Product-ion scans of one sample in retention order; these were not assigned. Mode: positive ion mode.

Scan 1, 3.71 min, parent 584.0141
87.0455 14, 89.0606 100, 90.0632 7,
117.0936 8, 133.0858 94, 137.0603 10,
155.0697 8, 175.0966 9, 177.1136 29,
221.1408 14, 349.1844 7, 415.2578 7,
459.2751 8, 463.2539 7

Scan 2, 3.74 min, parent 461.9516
80.0549 19, 89.0605 100, 90.0659 7,
102.0694 33, 103.0385 10, 117.0876 9,
124.0814 38, 133.0864 92, 155.0988 11,
177.1137 55, 199.1271 14, 221.1403 16,
241.1331 9, 279.1465 8

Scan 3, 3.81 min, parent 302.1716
124.0770 5, 159.0677 25, 160.0758 5,
172.0760 30, 184.0721 7, 199.1009 5,
227.1448 5, 256.1703 19, 267.1811 5,
282.1514 7, 284.1314 7, 284.1666 100,
285.1855 23, 300.1609 14

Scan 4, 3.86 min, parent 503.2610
133.0851 6, 180.0865 5, 184.1220 5,
186.1306 5, 199.1301 8, 233.0903 5,
253.0979 5, 257.1295 7, 271.1429 7,
273.1570 6, 483.2824 7, 485.2483 7,
501.3056 6, 503.2600 100

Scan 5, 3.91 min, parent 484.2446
126.0906 5, 197.1100 4, 269.1297 5,
271.1451 16, 272.1508 5, 299.1394 6,
330.1571 4, 331.1663 16, 332.1719 4,
358.1541 11, 359.1613 100, 360.1652 24,
482.2267 20, 484.2437 67

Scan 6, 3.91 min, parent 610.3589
133.0883 8, 166.0872 7, 168.1031 18,
180.1035 64, 257.1289 15, 303.1351 21,
303.1707 14, 319.1639 22, 358.1787 14,
359.1834 12, 425.2549 8, 607.3134 28,
608.3422 47, 610.3594 100

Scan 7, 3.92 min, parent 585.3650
80.0571 13, 87.0458 14, 89.0614 100,
117.0928 12, 124.0817 19, 133.0875 68,
134.0933 20, 146.0938 14, 155.1018 11,
166.0953 17, 177.1147 78, 221.1430 44,
243.1504 12, 353.2202 11

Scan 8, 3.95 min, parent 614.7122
89.0605 33, 133.0854 44, 155.0991 16,
168.1045 22, 177.1121 38, 180.1014 51,
221.1391 19, 303.1698 23, 304.1729 22,
305.1888 16, 319.1663 23, 320.1713 24,
611.3627 100, 612.3633 39

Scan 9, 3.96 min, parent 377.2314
105.0740 21, 119.0876 17, 145.1036 22,
183.1182 19, 239.1579 18, 255.1762 17,
293.1963 19, 313.2191 32, 314.2237 17,
323.2098 21, 331.2228 37, 359.2216 100,
360.2242 27, 377.2369 67

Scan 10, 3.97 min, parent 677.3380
89.0598 15, 126.0933 20, 133.0832 22,
164.0721 11, 198.0897 12, 206.0842 15,
222.0752 28, 224.0947 12, 309.1241 13,
315.1686 14, 408.1922 20, 550.2446 23,
551.2534 12, 677.3351 100

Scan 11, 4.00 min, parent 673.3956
89.0604 16, 133.0890 19, 177.1068 22,
221.1403 16, 255.1722 21, 273.1840 91,
291.1962 86, 292.2015 23, 319.1927 49,
320.1981 20, 337.2038 100, 338.2093 29,
550.2393 32, 673.3945 16

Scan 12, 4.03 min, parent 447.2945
128.0710 11, 238.1472 4, 271.2027 4,
301.1542 9, 305.1891 4, 345.0754 4,
409.2358 3, 428.3169 100, 429.3232 32,
430.2722 7, 430.3305 8, 431.2760 6,
445.2597 7, 447.2909 94

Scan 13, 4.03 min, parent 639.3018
166.0859 14, 180.1050 16, 227.1176 20,
301.1534 59, 302.1581 23, 329.1519 14,
331.1677 15, 429.1691 71, 430.1782 17,
431.1727 17, 498.2320 30, 516.2460 14,
636.3004 20, 639.3017 100

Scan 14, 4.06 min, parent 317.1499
172.1000 12, 174.0905 12, 199.0894 14,
201.1455 12, 212.2014 16, 229.1361 100,
230.1318 18, 257.1317 77, 258.1335 12,
271.1438 46, 289.1543 67, 290.1613 18,
315.1353 17, 317.1472 74

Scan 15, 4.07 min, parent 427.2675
117.0916 16, 125.0954 4, 126.0935 8,
150.0951 3, 175.1333 10, 197.1362 3,
211.1180 3, 233.1724 7, 291.2110 4,
338.2101 3, 352.2254 3, 425.2190 3,
425.3033 8, 427.2667 100

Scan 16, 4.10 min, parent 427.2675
117.0881 4, 159.1195 2, 160.1019 2,
173.0667 2, 175.1331 3, 205.1186 2,
217.1117 1, 232.1325 1, 274.1042 2,
298.2321 2, 365.2436 2, 409.0803 2,
425.2613 3, 427.2691 100

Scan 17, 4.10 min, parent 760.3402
168.1039 10, 268.1351 13, 275.1774 9,
343.1661 15, 344.1713 13, 384.1908 9,
437.2581 8, 564.3552 16, 635.3470 19,
636.3761 17, 637.3773 10, 758.3253 39,
758.4097 19, 760.3403 100

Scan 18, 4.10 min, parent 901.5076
357.1438 12, 359.1622 18, 427.2663 13,
508.2525 13, 524.2435 11, 634.3311 12,
649.3223 15, 758.3930 22, 759.4174 18,
881.4861 11, 883.4933 34, 884.5025 15,
899.4931 55, 901.5021 100

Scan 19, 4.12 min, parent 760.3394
150.0909 8, 194.1172 7, 268.1333 12,
275.1762 7, 301.1552 7, 357.2076 9,
508.2439 7, 511.2923 10, 564.3592 7,
636.3752 16, 637.3766 7, 758.3187 22,
758.4089 14, 760.3389 100

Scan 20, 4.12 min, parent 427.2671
83.0880 5, 128.0693 5, 157.1022 4,
276.1868 5, 294.2414 4, 301.1912 5,
367.9980 4, 386.2856 4, 397.6570 5,
408.2866 4, 409.2474 5, 410.3056 5,
425.2216 6, 427.2679 100

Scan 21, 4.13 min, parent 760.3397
268.1371 11, 275.1749 8, 343.1672 13,
344.1743 10, 384.1924 14, 509.2616 9,
511.2912 11, 564.3555 13, 635.3324 12,
636.3691 13, 757.3129 8, 758.3187 23,
758.3985 17, 760.3397 100

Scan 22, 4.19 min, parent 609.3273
148.0763 39, 166.0871 97, 168.1018 46,
180.1022 31, 273.1611 20, 291.1713 100,
293.1864 75, 294.1867 17, 464.2185 23,
589.3026 56, 590.3038 25, 606.3239 17,
607.3169 25, 609.3278 65

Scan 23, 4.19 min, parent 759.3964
210.1293 26, 270.1525 50, 280.1368 41,
281.1374 31, 293.1840 26, 303.1703 100,
304.1772 26, 395.2339 68, 405.2159 34,
470.2645 38, 595.3428 26, 756.3907 33,
757.4025 25, 759.4008 64

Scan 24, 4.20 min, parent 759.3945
210.1311 32, 252.1387 33, 270.1494 93,
280.1361 42, 303.1702 98, 345.1826 69,
395.2348 100, 396.2318 56, 405.2238 46,
470.2650 36, 595.3524 59, 756.3942 67,
757.3955 76, 759.4037 91

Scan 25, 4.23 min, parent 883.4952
343.1667 31, 376.2011 10, 508.2434 25,
509.2562 14, 517.3186 11, 561.3026 17,
633.3293 30, 634.3278 12, 635.3420 21,
642.4015 8, 759.4139 10, 760.4278 25,
881.4787 48, 883.4905 100

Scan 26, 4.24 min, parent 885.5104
343.1685 23, 508.2451 21, 517.3117 13,
561.3058 15, 633.3332 19, 634.3326 14,
635.3434 20, 759.4221 14, 760.4324 21,
761.4328 13, 881.4745 21, 882.4787 15,
883.4962 81, 885.5105 100

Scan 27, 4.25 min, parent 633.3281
133.0876 16, 148.0752 7, 168.1037 9,
297.1650 9, 299.1314 8, 313.1532 8,
315.1688 79, 316.1761 14, 321.1526 8,
341.1422 15, 342.1473 7, 468.2325 8,
631.3127 27, 633.3240 100

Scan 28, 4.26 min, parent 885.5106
343.1639 25, 508.2468 14, 509.2457 9,
510.2581 12, 561.3074 11, 633.3295 15,
635.3424 31, 759.4175 9, 760.4260 26,
761.4282 16, 881.4794 13, 882.4793 12,
883.4948 74, 885.5098 100

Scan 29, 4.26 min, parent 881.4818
343.1656 54, 344.1664 19, 508.2408 47,
509.2500 31, 510.2574 31, 517.3152 35,
561.3044 36, 633.3323 53, 634.3281 31,
635.3413 88, 636.3510 19, 759.4000 18,
760.4285 73, 881.4802 100

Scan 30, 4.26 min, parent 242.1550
81.0747 6, 83.0474 5, 100.0757 3,
123.1156 3, 159.0702 21, 162.0562 3,
172.0773 21, 173.0805 9, 185.0564 4,
186.0742 3, 209.1170 3, 225.1141 5,
226.2168 7, 242.1533 100

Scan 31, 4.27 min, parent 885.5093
343.1674 29, 508.2427 10, 509.2508 9,
510.2617 14, 561.3046 8, 633.3283 13,
634.3292 10, 635.3475 26, 759.4176 8,
760.4268 26, 761.4275 16, 881.4836 9,
883.4944 53, 885.5085 100

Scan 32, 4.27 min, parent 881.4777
343.1659 100, 508.2475 55, 509.2501 33,
510.2640 34, 517.3148 28, 561.3076 31,
633.3275 79, 634.3338 24, 635.3438 96,
636.3530 27, 759.4208 38, 760.4279 86,
761.4329 24, 881.4848 68

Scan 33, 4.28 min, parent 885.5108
343.1672 20, 508.2452 8, 510.2572 10,
561.3105 6, 633.3304 10, 634.3278 5,
635.3434 14, 636.3470 9, 760.4267 19,
761.4280 7, 881.4735 6, 882.4790 8,
883.4971 60, 885.5100 100

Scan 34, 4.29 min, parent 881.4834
343.1651 100, 376.2034 18, 377.2104 20,
508.2415 45, 509.2505 48, 510.2578 23,
517.3121 20, 561.3060 42, 633.3247 86,
634.3325 42, 635.3404 72, 760.4240 71,
761.4318 38, 881.4798 67

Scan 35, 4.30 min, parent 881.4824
343.1680 100, 436.2185 25, 502.2980 29,
508.2459 48, 509.2513 46, 510.2606 43,
517.3174 27, 561.3033 36, 633.3256 83,
634.3367 53, 635.3394 90, 760.4283 83,
761.4317 25, 881.4769 74

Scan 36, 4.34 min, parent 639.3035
89.0624 13, 124.0800 10, 133.0845 11,
177.1115 10, 301.1580 80, 328.1447 23,
329.1473 13, 429.1680 61, 430.1731 22,
431.1797 36, 516.2372 37, 517.2320 11,
637.2958 15, 639.3018 100

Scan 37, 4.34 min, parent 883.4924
343.1667 29, 344.1715 9, 508.2457 22,
509.2513 11, 510.2625 8, 561.3052 10,
633.3310 19, 634.3314 13, 635.3435 19,
759.4170 11, 760.4310 28, 761.4298 13,
881.4836 21, 883.4963 100

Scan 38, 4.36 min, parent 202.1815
149.0993 7, 156.1731 9, 174.1883 18,
175.1883 13, 183.1107 5, 184.1727 11,
185.1762 7, 202.1829 100

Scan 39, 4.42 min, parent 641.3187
89.0617 14, 273.1589 24, 285.1863 10,
301.1559 83, 302.1599 16, 303.1316 15,
413.1725 10, 429.1659 52, 430.1759 12,
431.1816 23, 516.2327 100, 517.2366 33,
639.2969 20, 641.3191 50

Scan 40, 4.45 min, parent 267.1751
91.0554 8, 107.0868 8, 109.1031 8,
121.0658 78, 133.1018 22, 135.0810 15,
145.1020 15, 147.1165 20, 159.1171 12,
171.0824 19, 173.0972 10, 185.0964 8,
211.1126 9, 267.1740 100

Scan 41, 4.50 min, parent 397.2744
92.0605 6, 107.0840 11, 144.0901 5,
161.1006 5, 190.1682 5, 203.1441 5,
220.1693 5, 357.2706 6, 361.2609 5,
363.2542 7, 379.2384 6, 395.2312 14,
395.2647 9, 397.2719 100

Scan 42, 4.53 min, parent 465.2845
116.8716 10, 131.0887 12, 133.1049 22,
147.1171 14, 157.1020 22, 199.1471 11,
209.1379 13, 327.2184 11, 411.3027 10,
451.2975 15, 454.9604 10, 462.3008 13,
463.2723 24, 465.2845 100

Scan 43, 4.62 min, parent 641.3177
257.1299 14, 301.1572 55, 302.1575 11,
303.1347 7, 328.1444 7, 329.1490 12,
413.1743 8, 429.1672 34, 430.1683 8,
431.1837 25, 516.2341 100, 517.2388 31,
518.2368 6, 641.3195 63

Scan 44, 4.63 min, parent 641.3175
229.1326 7, 241.1346 8, 257.1308 15,
301.1555 66, 328.1427 7, 329.1507 19,
429.1669 35, 430.1666 12, 431.1833 22,
432.1850 7, 516.2363 100, 517.2391 43,
639.3098 16, 641.3175 76

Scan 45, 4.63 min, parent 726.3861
126.0934 14, 309.1266 23, 343.1669 30,
344.1698 18, 416.2037 26, 541.2762 30,
583.2902 25, 599.2886 32, 600.2875 16,
601.2967 27, 602.3094 15, 723.4227 15,
724.3658 15, 726.3901 100

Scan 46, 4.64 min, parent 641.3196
229.1383 6, 257.1302 12, 301.1568 43,
302.1587 8, 303.1350 7, 328.1448 11,
401.1719 7, 429.1660 44, 430.1745 8,
431.1780 16, 516.2340 100, 517.2379 29,
639.3021 39, 641.3187 87

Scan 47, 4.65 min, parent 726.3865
312.1587 23, 414.1804 19, 416.1961 20,
447.1926 18, 524.2538 17, 541.2776 23,
542.2838 21, 583.2964 34, 599.2447 26,
599.2895 74, 601.2841 18, 602.3116 17,
724.3796 24, 726.3867 100

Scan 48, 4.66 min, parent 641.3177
273.1637 8, 301.1567 80, 302.1595 14,
303.1356 8, 329.1484 9, 413.1707 12,
429.1662 33, 430.1700 15, 431.1835 32,
432.1854 9, 516.2352 100, 517.2399 29,
639.3026 43, 641.3181 68

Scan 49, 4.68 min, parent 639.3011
257.1299 17, 273.1640 11, 301.1567 100,
302.1592 26, 303.1394 10, 329.1465 12,
401.1815 10, 429.1688 53, 431.1844 24,
432.1873 11, 516.2305 62, 517.2374 20,
637.2863 57, 639.2974 55

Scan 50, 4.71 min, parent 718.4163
283.1468 6, 301.1563 56, 302.1626 6,
406.2155 6, 426.2397 10, 466.2315 14,
468.2462 6, 591.3181 34, 592.3198 18,
593.3279 9, 594.3359 6, 715.3887 5,
716.4020 33, 718.4180 100

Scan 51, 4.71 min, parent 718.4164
166.0888 4, 241.1337 6, 283.1454 8,
301.1565 38, 406.2151 7, 466.2306 4,
533.3209 5, 575.3303 4, 591.3152 40,
592.3167 11, 593.3321 5, 715.3936 4,
716.4017 43, 718.4167 100

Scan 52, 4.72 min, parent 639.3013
133.0891 12, 286.1399 13, 301.1572 60,
328.1418 18, 329.1513 13, 345.1763 11,
413.1703 20, 429.1671 32, 431.1851 24,
432.1921 14, 516.2371 28, 517.2384 12,
637.2894 63, 639.3023 100

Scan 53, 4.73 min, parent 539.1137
117.0885 51, 217.1210 13, 237.1530 13,
325.1306 14, 367.2709 14, 450.2428 14,
481.2421 15, 487.3394 15, 503.3328 14,
523.3636 31, 536.3548 14, 537.2715 16,
537.3297 23, 539.1104 100

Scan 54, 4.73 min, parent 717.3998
241.1334 17, 283.1433 14, 301.1578 72,
302.1598 20, 464.2256 13, 465.2251 20,
466.2348 35, 533.3109 20, 589.3049 21,
590.3045 13, 591.3188 100, 592.3184 55,
714.3848 17, 717.4057 43

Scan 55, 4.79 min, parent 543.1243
161.1341 5, 303.1555 5, 360.1685 6,
361.2267 5, 382.0944 5, 393.0849 6,
420.2193 5, 421.2451 5, 423.0996 6,
424.1045 5, 432.1834 6, 541.1265 100,
541.2678 11, 543.1223 47

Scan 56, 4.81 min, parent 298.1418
98.9872 9, 107.0885 11, 110.0723 9,
117.0709 9, 120.0869 11, 167.0648 10,
184.1510 9, 188.0619 8, 218.1045 12,
257.2634 10, 269.1525 8, 279.2289 11,
285.1484 9, 298.1411 100

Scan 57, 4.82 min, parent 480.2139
95.0878 28, 117.0934 14, 173.1028 14,
229.1316 15, 256.1213 15, 261.1836 18,
299.1367 15, 319.1766 13, 445.2078 13,
452.2205 27, 459.3050 14, 462.2061 27,
477.3402 15, 480.2118 100

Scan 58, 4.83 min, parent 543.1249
89.0611 4, 255.1529 8, 339.2281 5,
360.1670 6, 411.0848 4, 422.2531 4,
423.0957 10, 424.1054 4, 425.0933 4,
442.1066 5, 452.1029 6, 484.1218 4,
541.1297 100, 543.1271 49

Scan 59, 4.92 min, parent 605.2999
155.0120 18, 209.1390 13, 270.7014 15,
271.1443 14, 289.1559 21, 299.1367 53,
317.1503 28, 452.1590 12, 452.2228 67,
453.2188 14, 569.2932 14, 588.2825 19,
603.2648 18, 605.2974 100

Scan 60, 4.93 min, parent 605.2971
85.0634 13, 161.1055 11, 177.1203 15,
280.0405 12, 299.1397 30, 315.1263 14,
318.1531 17, 452.2215 37, 485.2620 12,
526.7531 12, 585.2876 15, 587.2914 34,
603.3538 21, 605.3036 100

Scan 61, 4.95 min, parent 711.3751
343.1670 21, 401.1880 53, 443.1985 36,
459.1891 34, 460.1987 37, 461.2075 62,
462.2052 22, 568.2772 31, 584.2715 35,
586.2936 58, 587.2964 71, 588.2952 16,
709.3733 25, 711.3744 100

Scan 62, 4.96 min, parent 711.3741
313.1796 12, 343.1776 11, 344.1662 10,
401.1875 32, 443.1910 14, 459.1917 40,
461.2062 68, 462.2148 13, 568.2810 24,
584.2809 10, 586.2899 100, 587.2900 38,
709.3608 31, 711.3721 81

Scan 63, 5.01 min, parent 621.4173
243.9431 13, 245.9370 25, 246.9188 13,
247.9329 17, 331.9537 20, 351.9575 11,
393.9697 23, 413.9770 20, 455.9841 11,
475.9961 16, 477.9907 20, 540.0063 69,
558.0132 23, 621.4163 100

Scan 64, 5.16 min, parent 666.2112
89.0602 4, 357.1487 8, 513.1309 5,
514.1310 4, 515.1314 5, 575.1635 4,
576.1690 4, 619.1643 4, 648.1986 42,
649.2032 11, 650.2027 19, 651.2073 8,
652.2119 4, 666.2089 100

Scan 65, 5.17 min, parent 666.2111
89.0633 4, 357.1478 9, 454.1198 5,
512.1238 5, 513.1292 9, 525.1378 5,
575.1667 6, 577.1749 4, 622.1953 5,
648.2004 35, 649.1999 18, 650.1944 23,
651.1967 9, 666.2129 100

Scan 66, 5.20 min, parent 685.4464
121.0654 18, 135.1162 6, 149.1351 5,
163.1508 9, 191.1400 5, 269.1923 13,
297.2240 12, 307.2100 8, 325.2112 8,
343.2274 100, 344.2296 29, 345.2499 5,
357.1478 7, 683.3224 5

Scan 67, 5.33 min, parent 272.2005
130.0644 3, 147.9408 3, 159.0682 14,
169.0851 5, 172.0789 12, 184.0764 9,
185.0882 3, 202.9994 3, 232.0367 3,
250.1307 3, 254.2414 3, 260.0585 3,
270.1861 23, 272.2017 100

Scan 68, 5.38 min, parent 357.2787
81.0709 12, 91.0557 8, 121.1035 14,
133.1025 8, 149.1334 8, 165.1256 7,
181.1265 15, 221.1520 9, 229.1573 11,
244.2112 9, 275.2072 10, 315.1825 9,
332.2062 13, 357.2770 100

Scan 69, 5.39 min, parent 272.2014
130.0660 1, 130.9351 1, 149.1353 1,
151.8684 1, 159.0683 10, 160.0749 2,
172.0773 7, 173.0869 1, 184.0748 3,
185.0811 1, 254.1986 1, 254.2518 1,
270.1835 4, 272.2011 100

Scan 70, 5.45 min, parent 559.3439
103.0752 7, 134.1019 7, 159.1166 10,
229.1409 8, 262.1858 7, 317.2083 10,
341.1782 7, 408.2363 11, 503.3393 8,
520.5291 8, 521.3593 11, 521.3969 8,
524.3917 12, 559.3460 100

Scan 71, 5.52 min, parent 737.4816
121.0663 34, 147.0816 9, 173.0974 7,
235.1712 6, 261.1879 6, 269.1887 19,
309.1793 6, 309.2235 7, 323.2338 7,
351.2332 10, 369.2438 100, 370.2479 22,
451.2255 7, 735.4546 18

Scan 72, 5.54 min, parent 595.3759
309.1828 100, 310.1859 20, 415.2127 3,
595.3737 15

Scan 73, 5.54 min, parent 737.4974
138.0342 3, 147.0831 4, 297.1873 4,
323.2340 3, 357.2076 3, 369.2459 16,
371.1625 3, 379.1981 3, 451.2340 3,
678.4353 5, 735.2809 3, 735.3225 5,
735.4510 7, 737.5005 100

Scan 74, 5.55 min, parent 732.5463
117.0898 26, 131.0700 47, 133.1041 19,
159.1092 19, 175.1358 18, 189.1156 19,
383.1528 20, 406.2242 16, 533.2015 17,
657.3167 18, 715.5212 30, 729.0984 19,
730.4966 53, 732.5461 100

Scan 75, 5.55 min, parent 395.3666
81.0730 9, 88.0219 8, 114.1060 8,
197.2017 43, 207.1211 11, 213.1318 10,
217.1985 8, 227.1821 10, 333.2974 8,
377.3546 30, 378.3545 11, 378.3941 11,
379.2514 8, 395.3641 100

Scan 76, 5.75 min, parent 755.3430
89.0591 16, 133.1009 17, 159.1206 15,
393.2680 15, 573.3109 14, 633.3276 22,
635.3088 14, 693.3392 26, 695.3085 16,
751.4749 23, 752.4829 14, 753.3705 99,
753.4286 14, 755.3489 100

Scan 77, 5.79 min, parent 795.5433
133.0897 4, 313.2739 15, 314.2736 3,
393.2472 5, 454.2950 27, 455.2908 5,
672.3309 2, 694.4926 2, 736.8462 2,
791.4249 3, 791.5849 5, 793.4866 14,
793.5912 3, 795.5432 100

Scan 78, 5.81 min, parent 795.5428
313.2755 13, 314.2800 3, 385.1740 1,
436.2824 3, 454.2940 15, 455.2972 4,
456.2856 2, 735.4970 2, 791.5980 1,
792.4442 2, 792.5778 3, 793.4917 10,
793.5521 2, 795.5419 100

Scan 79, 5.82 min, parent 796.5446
133.0823 4, 177.1131 5, 200.1117 4,
221.1383 4, 253.1408 3, 313.2688 3,
385.1788 5, 453.2971 3, 454.2941 10,
792.3615 4, 793.4882 18, 793.9724 4,
794.4934 13, 796.5424 100

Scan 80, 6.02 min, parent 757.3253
133.0880 14, 134.0914 6, 144.0785 10,
177.1135 7, 325.1202 6, 455.2000 13,
580.3252 6, 735.3946 6, 753.3757 15,
753.9719 6, 754.3758 17, 755.3592 15,
755.7956 10, 757.3226 100

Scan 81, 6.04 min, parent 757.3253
91.0565 9, 133.0866 15, 164.1054 10,
177.1110 11, 210.1167 13, 226.0913 10,
239.1761 9, 368.1485 9, 455.1900 18,
701.3898 9, 754.3725 23, 755.1232 9,
755.3480 24, 757.3245 100

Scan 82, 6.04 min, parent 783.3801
87.0463 11, 89.0623 31, 133.0902 18,
187.1490 11, 483.2721 13, 543.2905 13,
661.3653 11, 663.3699 10, 719.3514 14,
721.3906 30, 723.3517 36, 779.3801 19,
781.4101 87, 783.3794 100

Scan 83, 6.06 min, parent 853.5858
89.0601 2, 93.0677 1, 133.0855 2,
177.1184 1, 322.0822 1, 733.3491 2,
793.3629 2, 794.3666 2, 794.4313 2,
795.4197 2, 849.6230 3, 850.6341 2,
851.5436 5, 853.5844 100

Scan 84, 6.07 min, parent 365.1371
96.0763 9, 108.0902 9, 109.1026 5,
164.0535 9, 195.1189 15, 205.1951 6,
214.1353 13, 216.2066 5, 221.1883 8,
269.1930 15, 303.9451 5, 348.1831 6,
349.0304 8, 365.1353 100

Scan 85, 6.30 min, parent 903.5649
89.0593 2, 131.0706 1, 133.0863 3,
177.1143 1, 199.0938 1, 247.2067 1,
291.2317 1, 551.2975 1, 817.4502 3,
818.4654 2, 899.6096 7, 900.6094 3,
901.5338 2, 903.5635 100

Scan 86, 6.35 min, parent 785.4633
89.0634 2, 103.0398 2, 124.0821 2,
133.0882 3, 247.2084 2, 261.2157 2,
727.4609 10, 728.4537 3, 781.3993 3,
781.5117 5, 782.4001 2, 783.3757 4,
783.5222 2, 785.4670 100

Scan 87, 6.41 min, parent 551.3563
89.0581 1, 133.0883 1, 156.0757 1,
186.0878 1, 199.0917 1, 231.2080 1,
373.2403 1, 433.2526 1, 465.2476 1,
471.2948 1, 493.2730 2, 548.4069 1,
549.3049 1, 551.3561 100

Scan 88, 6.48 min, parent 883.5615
103.0379 2, 117.0920 1, 177.1130 2,
185.1340 1, 191.0945 2, 761.3696 1,
823.4806 1, 825.5519 8, 826.5558 4,
879.6048 6, 880.6250 4, 881.4282 5,
881.4873 2, 883.5598 100

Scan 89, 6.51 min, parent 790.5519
85.1030 6, 87.0432 5, 89.0612 17,
103.0402 18, 133.0856 16, 161.1355 6,
169.1948 5, 213.2199 5, 235.1208 5,
489.3356 5, 729.4007 6, 737.5024 38,
738.5003 8, 790.5520 100

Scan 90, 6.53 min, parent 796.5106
89.0603 2, 133.0878 2, 135.1209 2,
144.0692 3, 178.1215 2, 388.2752 3,
737.3913 2, 737.5036 29, 738.5027 8,
739.4976 2, 792.5590 5, 794.5423 2,
794.9360 2, 796.5106 100

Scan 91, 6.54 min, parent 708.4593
177.1138 2, 649.4510 29, 650.4550 10,
651.4543 2, 708.4588 100

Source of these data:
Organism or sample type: Homo sapiens
Mass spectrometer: maXis impact HD
Run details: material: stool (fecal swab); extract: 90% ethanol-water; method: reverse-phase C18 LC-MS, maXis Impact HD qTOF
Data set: American Gut Phase 1 - Metabolomics
Accession: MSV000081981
